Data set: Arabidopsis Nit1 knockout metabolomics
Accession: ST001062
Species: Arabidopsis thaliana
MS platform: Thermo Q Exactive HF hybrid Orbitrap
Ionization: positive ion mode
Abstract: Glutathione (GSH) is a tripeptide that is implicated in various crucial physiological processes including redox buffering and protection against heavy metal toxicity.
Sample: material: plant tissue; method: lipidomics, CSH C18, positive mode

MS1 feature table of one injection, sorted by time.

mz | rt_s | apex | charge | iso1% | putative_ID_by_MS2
772.586 | 385 | 1.0e7 | 1 | 52 |
149.024 | 386 | 2.5e7 | - | - | C8H5O3+
580.546 | 386 | 1.1e7 | 1 | 46 |
149.024 | 388 | 2.3e7 | - | - | C8H5O3+
893.544 | 389 | 1.1e8 | 1 | 74 |
892.536 | 389 | 7.4e6 | - | - |
915.526 | 389 | 5.3e6 | 1 | 75 |
751.552 | 390 | 5.4e6 | 1 | 51 |
636.557 | 390 | 5.6e6 | 1 | 39 | DG 36:3, C39H70O5 [M+NH4]+
149.024 | 391 | 2.4e7 | - | - | C8H5O3+
149.024 | 395 | 2.4e7 | - | - | C8H5O3+
680.621 | 396 | 5.3e6 | - | - | C42H81NO5 [M+H]+
545.509 | 398 | 1.1e7 | 1 | 43 |
149.024 | 400 | 2.8e7 | - | - | C8H5O3+
784.661 | 401 | 5.0e7 | 1 | 57 |
749.624 | 401 | 4.5e7 | 1 | 59 | C53H81O2+
789.617 | 401 | 2.0e7 | 1 | 57 |
870.704 | 403 | 5.7e6 | 1 | 52 |
548.504 | 404 | 7.4e7 | 1 | 40 | C35H66NO3+
844.689 | 404 | 3.7e7 | 1 | 55 | C48H93NO10 [M+H]+
682.636 | 404 | 5.6e6 | 1 | 51 |
475.415 | 404 | 5.4e6 | 1 | 31 |
869.559 | 406 | 8.5e6 | 1 | 64 |
866.670 | 407 | 1.5e7 | 1 | 55 | C48H93NO10 [M+Na]+
758.223 | 410 | 7.5e6 | 1 | 71 |
872.638 | 412 | 6.0e6 | 1 | 57 |
149.024 | 414 | 3.2e7 | 1 | 9 | C8H5O3+
301.141 | 419 | 5.9e6 | - | - |
638.573 | 420 | 4.9e6 | 1 | 45 | DG 36:2, C39H72O5 [M+NH4]+
149.024 | 422 | 3.1e7 | - | - | C8H5O3+
826.633 | 422 | 6.2e6 | 1 | 50 | PE 42:3, C47H88NO8P [M+H]+
800.617 | 424 | 1.8e7 | 1 | 52 | PE 40:2, C45H86NO8P [M+H]+
149.024 | 427 | 2.8e7 | - | - | C8H5O3+
784.661 | 427 | 5.4e6 | 1 | 58 |
747.681 | 429 | 6.8e6 | 1 | 67 |
805.684 | 429 | 5.2e6 | 1 | 57 |
787.601 | 433 | 6.4e6 | 1 | 57 |
782.645 | 433 | 1.4e7 | 1 | 60 |
747.609 | 433 | 1.2e7 | 1 | 58 |
871.575 | 435 | 1.1e9 | 1 | 61 |
217.890 | 435 | 1.2e7 | 2 | 19 |
826.633 | 435 | 1.0e7 | 1 | 56 | PE 42:3, C47H88NO8P [M+H]+
217.896 | 435 | 7.4e6 | 2 | 19 |
218.140 | 435 | 7.3e6 | - | - |
894.559 | 437 | 6.8e6 | - | - |
872.676 | 437 | 5.5e6 | 1 | 35 |
682.635 | 438 | 1.0e7 | 1 | 46 | C42H83NO5 [M+H]+
149.023 | 439 | 3.5e7 | 1 | 9 | C8H5O3+
787.601 | 442 | 5.3e6 | 1 | 57 |
149.024 | 443 | 2.6e7 | - | - | C8H5O3+
747.609 | 443 | 1.1e7 | 1 | 59 |
894.701 | 443 | 9.0e6 | 1 | 59 |
508.546 | 443 | 7.1e6 | 1 | 39 |
872.718 | 444 | 2.8e7 | 1 | 57 |
814.672 | 445 | 7.2e6 | 1 | 51 |
832.242 | 445 | 1.3e8 | 1 | 81 |
854.688 | 445 | 2.8e7 | 1 | 57 | C53H92NO7+
871.575 | 446 | 4.7e8 | 1 | 63 |
893.556 | 446 | 1.3e7 | 1 | 64 |
782.646 | 446 | 1.1e7 | 1 | 53 |
619.528 | 446 | 6.1e6 | 1 | 51 |
217.890 | 446 | 4.9e6 | 2 | 18 |
614.573 | 446 | 2.5e7 | 1 | 39 | DG 34:0, C37H72O5 [M+NH4]+
579.535 | 446 | 1.4e7 | 1 | 43 | C37H71O4+
648.609 | 448 | 8.7e7 | 1 | 51 |
613.571 | 448 | 1.0e7 | - | - |
784.659 | 448 | 5.2e6 | 1 | 50 |
149.024 | 449 | 2.5e7 | - | - | C8H5O3+
149.024 | 452 | 2.7e7 | - | - | C8H5O3+
666.641 | 454 | 8.4e6 | 1 | 46 | C42H84NO4+
688.623 | 454 | 5.0e6 | 1 | 40 | C42H83NNaO4+
149.024 | 455 | 3.0e7 | 1 | 9 | C8H5O3+
301.141 | 456 | 6.9e6 | 1 | 20 |
768.666 | 461 | 1.9e8 | 1 | 58 |
828.649 | 461 | 4.9e7 | 1 | 52 | PE 42:2, C47H90NO8P [M+H]+
773.621 | 461 | 1.2e7 | 1 | 59 |
850.631 | 461 | 5.1e6 | 1 | 56 | C47H90NNaO8P+
149.024 | 462 | 3.0e7 | - | - | C8H5O3+
751.639 | 462 | 8.3e6 | 1 | 51 | C53H83O2+
149.024 | 464 | 3.1e7 | - | - | C8H5O3+
613.572 | 464 | 6.4e6 | 1 | 49 |
648.609 | 465 | 7.3e7 | 1 | 49 |
149.024 | 471 | 2.8e7 | - | - | C8H5O3+
856.704 | 472 | 2.2e7 | 1 | 62 |
861.659 | 472 | 7.8e6 | 1 | 60 |
668.656 | 472 | 9.0e6 | 1 | 42 |
906.261 | 476 | 3.8e8 | 1 | 88 |
149.023 | 476 | 3.6e7 | - | - | C8H5O3+
301.141 | 479 | 8.0e6 | - | - |
536.577 | 481 | 7.6e6 | 1 | 41 |
149.024 | 483 | 3.3e7 | - | - | C8H5O3+
642.604 | 484 | 1.0e8 | 1 | 43 | DG 36:0, C39H76O5 [M+NH4]+
607.567 | 484 | 6.8e7 | 1 | 43 | C39H75O4+
814.672 | 484 | 2.3e7 | 1 | 61 |
341.305 | 484 | 1.0e7 | 1 | 22 | C21H41O3+
647.559 | 485 | 4.2e7 | 1 | 43 |
818.688 | 485 | 8.3e6 | 1 | 59 | C50H92NO7+
149.024 | 489 | 3.2e7 | - | - | C8H5O3+
301.141 | 490 | 7.7e6 | 1 | 17 |
694.672 | 493 | 6.6e6 | 1 | 48 |
